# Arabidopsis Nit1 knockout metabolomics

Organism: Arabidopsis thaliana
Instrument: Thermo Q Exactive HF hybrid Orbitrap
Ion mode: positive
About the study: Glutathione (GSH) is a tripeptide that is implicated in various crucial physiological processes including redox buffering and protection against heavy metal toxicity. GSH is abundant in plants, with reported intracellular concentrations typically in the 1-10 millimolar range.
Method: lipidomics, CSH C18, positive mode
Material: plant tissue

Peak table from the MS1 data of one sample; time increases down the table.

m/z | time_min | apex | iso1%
377.284 | 3.49 | 7.0e5 | 26
613.483 | 3.49 | 5.9e5 | 63
214.134 | 3.49 | 5.6e5 | -
214.378 | 3.49 | 3.8e5 | -
855.503 | 3.50 | 2.8e6 | -
712.493 | 3.50 | 1.3e6 | 43
848.581 | 3.50 | 1.0e6 | 51
730.502 | 3.50 | 5.0e5 | 35
181.122 | 3.50 | 3.9e5 | -
780.521 | 3.50 | 3.4e5 | 53
861.481 | 3.51 | 3.8e6 | 49
383.331 | 3.51 | 1.1e6 | -
754.503 | 3.51 | 1.1e6 | 35
527.404 | 3.51 | 1.0e6 | 54
814.561 | 3.51 | 9.7e5 | 34
217.089 | 3.51 | 9.5e5 | -
461.399 | 3.51 | 8.7e5 | -
746.498 | 3.51 | 8.4e5 | 46
877.486 | 3.51 | 7.5e5 | 48
584.421 | 3.51 | 6.8e5 | -
447.327 | 3.51 | 5.6e5 | 46
441.797 | 3.51 | 4.5e5 | -
746.534 | 3.51 | 3.6e5 | -
1060.347 | 3.51 | 3.5e5 | -
401.342 | 3.51 | 3.5e5 | -
443.389 | 3.51 | 3.4e5 | -
593.457 | 3.51 | 3.7e6 | 41
335.258 | 3.51 | 2.0e6 | -
468.442 | 3.51 | 1.8e6 | 30
774.565 | 3.51 | 1.7e6 | 39
765.472 | 3.51 | 1.6e6 | 43
306.279 | 3.51 | 1.5e6 | -
298.311 | 3.51 | 1.3e6 | -
783.567 | 3.51 | 7.2e5 | -
806.536 | 3.51 | 7.2e5 | 53
441.334 | 3.51 | 4.9e5 | -
557.421 | 3.52 | 2.6e6 | 35
337.274 | 3.52 | 1.9e6 | 23
304.264 | 3.52 | 1.6e6 | 22
755.536 | 3.52 | 1.4e6 | 34
787.454 | 3.52 | 1.4e6 | 42
720.498 | 3.52 | 1.3e6 | -
764.532 | 3.52 | 1.3e6 | 37
794.535 | 3.52 | 9.2e5 | 57
816.539 | 3.52 | 7.3e5 | 53
763.516 | 3.52 | 7.0e5 | -
505.390 | 3.52 | 6.1e5 | 53
427.781 | 3.52 | 3.1e5 | -
832.571 | 3.53 | 1.8e6 | 48
312.326 | 3.53 | 2.5e6 | 21
415.358 | 3.53 | 1.4e6 | 33
187.062 | 3.53 | 8.9e5 | -
800.582 | 3.53 | 6.8e5 | 34
483.377 | 3.53 | 6.2e5 | -
757.430 | 3.53 | 5.4e5 | -
1059.847 | 3.53 | 3.5e5 | -
403.771 | 3.53 | 3.1e5 | 61
301.141 | 3.54 | 2.9e6 | 19
413.267 | 3.54 | 2.7e6 | 25
813.513 | 3.54 | 2.2e6 | 46
324.217 | 3.54 | 1.8e6 | -
131.163 | 3.54 | 1.1e6 | -
368.426 | 3.54 | 9.6e5 | -
728.488 | 3.54 | 7.5e5 | -
780.483 | 3.54 | 5.2e5 | 47
758.497 | 3.54 | 4.6e5 | -
423.308 | 3.54 | 4.2e5 | -
789.512 | 3.54 | 3.1e5 | -
258.098 | 3.55 | 5.4e5 | -
144.175 | 3.55 | 3.5e5 | -
770.533 | 3.56 | 6.2e5 | 54
461.364 | 3.56 | 4.0e5 | 45
856.606 | 3.56 | 4.0e5 | -
187.623 | 3.56 | 1.2e6 | -
479.374 | 3.56 | 1.1e6 | 27
409.379 | 3.56 | 8.0e5 | -
884.602 | 3.56 | 7.9e5 | 46
187.629 | 3.56 | 7.8e5 | -
441.797 | 3.56 | 6.0e5 | -
187.874 | 3.56 | 5.5e5 | -
421.311 | 3.56 | 3.3e5 | -
187.880 | 3.56 | 3.1e5 | -
882.588 | 3.57 | 4.9e5 | -
232.888 | 3.57 | 4.0e5 | -
729.492 | 3.57 | 3.3e5 | -
231.642 | 3.58 | 2.5e6 | 17
335.259 | 3.58 | 2.0e6 | -
307.227 | 3.58 | 1.6e6 | 21
231.649 | 3.58 | 1.6e6 | -
567.442 | 3.58 | 1.4e6 | 43
947.514 | 3.58 | 1.3e6 | 49
231.893 | 3.58 | 1.3e6 | -
954.616 | 3.58 | 1.0e6 | 43
231.900 | 3.58 | 8.5e5 | -
953.598 | 3.58 | 8.0e5 | -
747.505 | 3.58 | 7.1e5 | -
232.881 | 3.58 | 6.2e5 | -
754.503 | 3.58 | 3.8e5 | -
782.536 | 3.58 | 3.4e5 | -
233.132 | 3.58 | 3.4e5 | -
146.360 | 3.58 | 3.3e5 | -
828.539 | 3.59 | 1.6e6 | 54
788.546 | 3.59 | 7.3e5 | 35
800.545 | 3.59 | 3.5e5 | -
364.358 | 3.59 | 1.3e6 | 38
408.773 | 3.59 | 5.8e5 | 71
494.385 | 3.59 | 4.6e5 | -
700.493 | 3.60 | 4.3e5 | -
812.506 | 3.61 | 1.2e6 | 56
214.080 | 3.61 | 1.2e6 | -
473.319 | 3.61 | 9.3e5 | 28
159.031 | 3.61 | 7.3e5 | -
597.413 | 3.62 | 3.0e6 | 41
592.458 | 3.62 | 1.4e6 | 42
395.368 | 3.62 | 1.4e6 | 33
811.454 | 3.62 | 1.0e6 | 38
796.548 | 3.62 | 1.0e6 | 46
567.420 | 3.62 | 8.8e5 | -
794.534 | 3.62 | 6.9e5 | 40
776.523 | 3.62 | 6.2e5 | 42
1171.838 | 3.62 | 4.8e5 | 93
585.430 | 3.62 | 4.7e5 | -
325.221 | 3.62 | 4.3e5 | -
962.540 | 3.62 | 3.1e5 | -
845.504 | 3.63 | 2.8e6 | 49
840.547 | 3.63 | 1.7e6 | 44
436.343 | 3.63 | 1.5e6 | 36
694.503 | 3.63 | 9.1e5 | 40
816.539 | 3.63 | 8.4e5 | 59
463.379 | 3.63 | 8.0e5 | -
443.350 | 3.63 | 5.6e5 | -
385.347 | 3.63 | 5.2e5 | 28
756.554 | 3.63 | 4.2e5 | -
808.551 | 3.63 | 3.9e5 | 65
708.461 | 3.64 | 2.8e6 | 38
413.267 | 3.64 | 2.3e6 | 25
806.509 | 3.64 | 2.1e6 | 39
730.443 | 3.64 | 6.3e5 | 33
533.384 | 3.64 | 4.5e5 | -
815.528 | 3.64 | 4.0e5 | -
301.141 | 3.65 | 2.9e6 | 18
583.437 | 3.65 | 4.3e5 | -
420.773 | 3.65 | 5.3e5 | 48
790.557 | 3.65 | 3.5e5 | 53
680.511 | 3.66 | 1.2e6 | 46
214.074 | 3.66 | 5.8e5 | -
685.466 | 3.66 | 5.2e5 | -
849.451 | 3.66 | 3.0e5 | -
545.457 | 3.67 | 2.0e6 | 44
822.515 | 3.67 | 1.6e6 | 41
827.469 | 3.67 | 1.0e6 | 54
805.488 | 3.67 | 6.3e5 | -
955.593 | 3.67 | 5.9e5 | 64
804.539 | 3.67 | 5.0e5 | -
772.550 | 3.67 | 3.7e6 | 46
832.526 | 3.67 | 2.5e6 | 44
383.400 | 3.67 | 1.8e6 | 27
455.350 | 3.67 | 9.0e5 | 27
688.492 | 3.67 | 7.1e5 | 45
794.533 | 3.67 | 5.6e5 | 51
159.011 | 3.67 | 5.6e5 | -
837.481 | 3.67 | 5.4e5 | 51
479.374 | 3.67 | 5.3e5 | 32
398.374 | 3.67 | 5.0e5 | 34
950.637 | 3.68 | 3.4e6 | 61
697.660 | 3.68 | 1.3e6 | 46
571.473 | 3.68 | 1.3e6 | 41
321.316 | 3.68 | 1.0e6 | 26
382.380 | 3.68 | 9.5e5 | 38
788.543 | 3.68 | 9.2e5 | 43
848.530 | 3.68 | 9.1e5 | 57
776.524 | 3.68 | 8.8e5 | 72
355.369 | 3.68 | 7.7e5 | 13
800.580 | 3.68 | 7.1e5 | 47
853.486 | 3.68 | 5.7e5 | 50
831.503 | 3.68 | 5.7e5 | -
874.558 | 3.68 | 4.5e5 | -
476.330 | 3.68 | 4.3e5 | -
168.916 | 3.68 | 3.5e5 | -
410.779 | 3.69 | 2.9e6 | 53
236.168 | 3.69 | 2.4e6 | -
571.437 | 3.69 | 9.8e5 | 47
952.599 | 3.69 | 8.8e5 | 56
146.064 | 3.69 | 4.2e5 | -
800.544 | 3.69 | 3.0e5 | -
589.484 | 3.70 | 3.4e6 | 41
786.573 | 3.70 | 2.1e6 | 41
957.556 | 3.70 | 1.8e6 | 56
798.565 | 3.70 | 1.5e6 | -
850.597 | 3.70 | 1.5e6 | 57
845.503 | 3.70 | 9.0e5 | 64
840.546 | 3.70 | 8.6e5 | 62
796.547 | 3.70 | 6.7e5 | 53
425.802 | 3.70 | 5.9e5 | 56
214.109 | 3.70 | 3.7e5 | -
754.500 | 3.70 | 3.6e5 | 38
607.494 | 3.70 | 3.5e5 | -
758.499 | 3.70 | 1.9e6 | 50
714.508 | 3.70 | 1.4e6 | 36
569.458 | 3.70 | 1.3e6 | 38
805.461 | 3.70 | 1.2e6 | 31
789.510 | 3.70 | 7.8e5 | 43
782.540 | 3.70 | 5.0e5 | 49
741.471 | 3.70 | 4.2e5 | 48
763.454 | 3.71 | 9.5e5 | 41
324.217 | 3.72 | 2.3e6 | 20
702.215 | 3.72 | 1.9e6 | 63
786.506 | 3.72 | 1.8e6 | 77
435.348 | 3.72 | 1.1e6 | -
793.487 | 3.72 | 1.1e6 | -
799.569 | 3.72 | 7.7e5 | -
414.270 | 3.72 | 7.3e5 | -
302.145 | 3.72 | 5.6e5 | -
1057.660 | 3.72 | 5.5e5 | 81
437.346 | 3.72 | 5.1e5 | -
1052.704 | 3.72 | 4.0e5 | 42
815.529 | 3.72 | 3.7e5 | -
214.031 | 3.73 | 3.1e5 | -
163.133 | 3.73 | 1.6e6 | -
130.065 | 3.73 | 5.2e5 | -
505.401 | 3.73 | 3.5e5 | -
940.601 | 3.74 | 3.6e6 | 57
863.496 | 3.74 | 2.4e6 | 52
885.478 | 3.74 | 7.4e5 | 58
784.551 | 3.74 | 6.8e5 | 52
474.431 | 3.74 | 5.0e5 | -
810.570 | 3.74 | 3.6e5 | 47
599.468 | 3.74 | 3.2e5 | -
403.300 | 3.75 | 1.2e6 | 35
730.503 | 3.75 | 1.2e6 | 42
857.519 | 3.76 | 2.7e6 | -
879.501 | 3.76 | 1.8e6 | 58
901.482 | 3.76 | 4.1e5 | -
533.415 | 3.76 | 3.7e5 | -
137.854 | 3.76 | 3.3e5 | -
459.363 | 3.76 | 3.2e5 | -
684.430 | 3.76 | 9.5e5 | 45
567.421 | 3.76 | 8.0e5 | -
613.427 | 3.76 | 7.9e5 | 47
646.445 | 3.76 | 3.5e5 | -
583.437 | 3.76 | 3.3e5 | -
214.070 | 3.76 | 3.1e5 | -
772.550 | 3.77 | 3.0e6 | 45
306.279 | 3.77 | 3.0e6 | 23
409.329 | 3.77 | 1.9e6 | 24
726.508 | 3.77 | 1.4e6 | 50
404.374 | 3.77 | 1.2e6 | 34
757.551 | 3.77 | 1.1e6 | 44
387.347 | 3.77 | 1.1e6 | -
722.513 | 3.77 | 9.4e5 | 63
389.135 | 3.77 | 7.2e5 | -
776.581 | 3.77 | 7.2e5 | 46
832.607 | 3.77 | 6.0e5 | 60
816.539 | 3.77 | 5.8e5 | 61
784.515 | 3.77 | 4.9e5 | -
785.584 | 3.77 | 4.6e5 | 52
595.473 | 3.77 | 3.8e5 | -
389.755 | 3.77 | 3.1e5 | -
431.352 | 3.78 | 6.0e5 | 32
383.368 | 3.79 | 3.0e6 | 28
580.458 | 3.79 | 2.6e6 | 33
404.779 | 3.79 | 4.7e5 | 57
784.483 | 3.79 | 4.6e5 | 45
820.522 | 3.79 | 4.1e5 | -
585.413 | 3.79 | 3.1e6 | 32
559.437 | 3.79 | 1.1e6 | 40
545.457 | 3.79 | 8.0e5 | 27
1147.838 | 3.79 | 6.2e5 | 65
796.550 | 3.79 | 6.1e5 | 63
759.445 | 3.79 | 5.9e5 | 35
739.455 | 3.79 | 3.8e5 | -
506.421 | 3.79 | 3.2e5 | 40
421.322 | 3.79 | 3.2e5 | -
366.264 | 3.80 | 8.1e5 | -
734.498 | 3.80 | 6.2e5 | 50
957.556 | 3.80 | 6.1e5 | 58
724.492 | 3.80 | 5.7e5 | -
214.106 | 3.80 | 5.0e5 | -
216.095 | 3.82 | 8.7e5 | -
765.470 | 3.82 | 4.8e5 | -
301.141 | 3.82 | 2.9e6 | 22
632.395 | 3.82 | 1.1e6 | 44
760.513 | 3.82 | 1.1e6 | 58
782.498 | 3.82 | 1.0e6 | 38
441.298 | 3.82 | 9.7e5 | 20
571.473 | 3.82 | 8.6e5 | 40
464.374 | 3.82 | 6.5e5 | 31
795.503 | 3.82 | 5.2e5 | 55
722.477 | 3.82 | 5.1e5 | 43
414.270 | 3.82 | 4.0e5 | -
615.369 | 3.82 | 3.2e5 | -
884.556 | 3.83 | 7.6e5 | 50
800.581 | 3.83 | 4.3e5 | 70
188.127 | 3.84 | 1.0e6 | -
813.513 | 3.84 | 6.9e5 | 44
808.555 | 3.85 | 1.4e6 | 51
949.529 | 3.85 | 7.2e5 | 69
804.539 | 3.85 | 6.9e5 | 52
188.133 | 3.85 | 6.9e5 | -
816.577 | 3.85 | 5.0e5 | -
233.385 | 3.85 | 4.9e5 | -
1004.549 | 3.85 | 4.8e5 | -
956.630 | 3.85 | 4.7e5 | -
589.474 | 3.85 | 4.4e5 | -
188.378 | 3.85 | 4.2e5 | -
233.392 | 3.85 | 3.1e5 | -
710.479 | 3.85 | 8.3e5 | -
276.199 | 3.85 | 4.0e5 | -
831.557 | 3.85 | 3.5e5 | -
818.555 | 3.86 | 1.7e6 | -
353.269 | 3.87 | 1.8e6 | -
834.612 | 3.87 | 1.5e6 | -
790.549 | 3.87 | 1.5e6 | -
215.179 | 3.87 | 1.3e6 | -
731.501 | 3.87 | 9.7e5 | -
309.242 | 3.87 | 2.5e6 | -
475.342 | 3.87 | 2.3e6 | -
305.211 | 3.87 | 2.0e6 | -
261.222 | 3.87 | 2.0e6 | -
333.243 | 3.87 | 1.9e6 | -
146.614 | 3.87 | 1.3e6 | -
146.364 | 3.88 | 3.4e6 | -
233.190 | 3.88 | 3.0e6 | -
337.274 | 3.88 | 2.5e6 | -
304.209 | 3.88 | 2.1e6 | -
146.611 | 3.88 | 2.0e6 | -
469.280 | 3.88 | 2.0e6 | -
515.374 | 3.88 | 1.7e6 | -
489.357 | 3.88 | 1.6e6 | -
765.145 | 3.88 | 1.2e6 | -
131.086 | 3.88 | 8.9e5 | -
191.882 | 3.88 | 7.2e5 | -
145.101 | 3.88 | 5.8e5 | -
602.477 | 3.90 | 3.4e6 | -
597.487 | 3.90 | 2.1e6 | -
769.547 | 3.90 | 2.0e6 | -
128.062 | 3.90 | 1.8e6 | -
184.074 | 3.92 | 2.8e6 | -
775.537 | 3.94 | 2.4e6 | 40
153.371 | 3.94 | 5.9e5 | -
238.908 | 3.95 | 3.2e6 | -
792.563 | 3.95 | 2.9e6 | -
304.210 | 3.95 | 1.8e6 | -
153.368 | 3.95 | 9.4e5 | -
710.477 | 3.95 | 2.3e6 | 60
822.566 | 3.97 | 3.5e6 | 58
411.786 | 3.97 | 2.4e6 | 54
982.647 | 3.97 | 1.2e6 | -
208.631 | 3.97 | 1.2e6 | -
208.638 | 3.97 | 7.9e5 | -
208.882 | 3.97 | 4.7e5 | -
792.526 | 3.98 | 1.1e6 | 47
591.499 | 3.98 | 7.6e5 | -
462.395 | 3.99 | 2.1e6 | -
465.262 | 3.99 | 1.4e6 | -
445.368 | 3.99 | 1.3e6 | -
507.273 | 3.99 | 6.5e5 | -
142.869 | 3.99 | 3.2e6 | -
190.375 | 3.99 | 3.0e6 | -
190.381 | 3.99 | 2.1e6 | -
415.225 | 3.99 | 2.1e6 | -
143.116 | 3.99 | 2.0e6 | -
830.592 | 3.99 | 1.9e6 | -
185.868 | 3.99 | 1.7e6 | -
311.259 | 3.99 | 1.6e6 | -
752.532 | 3.99 | 1.6e6 | -
419.316 | 3.99 | 1.5e6 | 21
143.120 | 3.99 | 1.3e6 | -
185.874 | 3.99 | 1.2e6 | -
447.251 | 3.99 | 1.1e6 | -
186.119 | 3.99 | 8.0e5 | -
190.626 | 3.99 | 7.5e5 | -
186.124 | 3.99 | 5.5e5 | -
190.631 | 3.99 | 4.7e5 | -
725.476 | 4.00 | 8.0e5 | -
489.262 | 4.00 | 8.0e5 | -
787.524 | 4.01 | 1.9e6 | -
424.794 | 4.01 | 2.9e6 | 50
774.564 | 4.01 | 6.4e5 | -
143.372 | 4.01 | 5.4e5 | -
765.472 | 4.02 | 3.8e6 | 47
790.548 | 4.02 | 3.6e6 | 43
366.373 | 4.02 | 2.7e6 | 23
433.332 | 4.02 | 9.6e5 | -
1079.596 | 4.02 | 9.1e5 | 54
341.306 | 4.02 | 6.0e5 | -
808.550 | 4.02 | 4.9e5 | -
184.120 | 4.03 | 1.6e6 | -
429.373 | 4.03 | 1.3e6 | -
184.125 | 4.03 | 1.1e6 | -
184.370 | 4.03 | 7.3e5 | -
844.570 | 4.03 | 7.2e5 | 43
184.375 | 4.03 | 4.5e5 | -
431.389 | 4.03 | 3.7e5 | -
131.163 | 4.04 | 1.3e6 | -
392.778 | 4.04 | 1.3e6 | 34
413.378 | 4.04 | 8.7e5 | -
876.561 | 4.04 | 3.4e6 | 47
784.550 | 4.04 | 3.1e6 | 48
599.504 | 4.04 | 3.0e6 | 44
